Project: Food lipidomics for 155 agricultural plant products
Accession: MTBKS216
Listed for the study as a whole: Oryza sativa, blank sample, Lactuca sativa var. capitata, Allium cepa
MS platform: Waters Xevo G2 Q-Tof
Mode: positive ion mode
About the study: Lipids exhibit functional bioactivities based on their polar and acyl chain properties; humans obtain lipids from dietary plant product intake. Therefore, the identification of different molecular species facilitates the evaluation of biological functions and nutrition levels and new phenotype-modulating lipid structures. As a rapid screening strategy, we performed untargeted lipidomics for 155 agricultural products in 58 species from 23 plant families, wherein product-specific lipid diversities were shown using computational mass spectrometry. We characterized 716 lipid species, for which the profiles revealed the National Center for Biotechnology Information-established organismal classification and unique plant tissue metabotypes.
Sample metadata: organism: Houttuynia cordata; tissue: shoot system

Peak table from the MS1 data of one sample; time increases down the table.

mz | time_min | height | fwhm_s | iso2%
1000.915 | 9.85 | 7.0e2 | 10 | -
1135.756 | 9.85 | 5.0e2 | 7 | -
1040.001 | 9.85 | 4.5e2 | 10 | -
536.423 | 9.85 | 4.0e2 | 9 | -
1375.303 | 9.88 | 1.8e3 | 6 | 40
999.919 | 9.88 | 6.0e2 | 10 | -
151.126 | 9.88 | 2.8e2 | 4 | -
362.315 | 9.89 | 1.2e3 | 14 | -
832.805 | 9.89 | 1.1e3 | 7 | -
846.816 | 9.89 | 8.0e2 | 4 | -
171.154 | 9.89 | 7.6e2 | 6 | -
903.785 | 9.89 | 6.3e2 | 4 | -
873.558 | 9.89 | 5.0e2 | 6 | -
392.290 | 9.89 | 4.1e2 | 16 | -
834.826 | 9.89 | 2.8e2 | 7 | -
847.834 | 9.90 | 1.2e3 | 4 | -
149.931 | 9.90 | 1.2e3 | 11 | -
833.798 | 9.90 | 8.0e2 | 9 | -
961.886 | 9.90 | 7.3e2 | 8 | -
989.851 | 9.90 | 7.1e2 | 5 | -
536.440 | 9.90 | 5.9e2 | 11 | -
183.150 | 9.90 | 5.7e2 | 4 | -
1087.934 | 9.90 | 8.6e2 | 4 | -
847.790 | 9.90 | 5.7e2 | 6 | -
737.692 | 9.90 | 4.0e2 | 4 | -
1013.946 | 9.91 | 4.7e2 | 5 | -
796.734 | 9.91 | 3.4e2 | 8 | -
114.094 | 9.91 | 2.7e2 | 13 | -
1002.927 | 9.91 | 2.7e2 | 6 | -
1026.939 | 9.93 | 1.8e3 | 5 | -
846.806 | 9.93 | 9.1e2 | 3 | -
987.886 | 9.93 | 7.3e2 | 8 | -
990.861 | 9.93 | 7.1e2 | 5 | -
947.673 | 9.93 | 3.4e2 | 6 | -
998.911 | 9.93 | 3.2e2 | 6 | -
871.842 | 9.93 | 2.9e2 | 4 | -
1025.919 | 9.94 | 2.1e3 | 4 | -
949.685 | 9.94 | 6.1e2 | 6 | -
569.494 | 9.94 | 4.5e2 | 6 | -
1040.981 | 9.94 | 4.5e2 | 3 | -
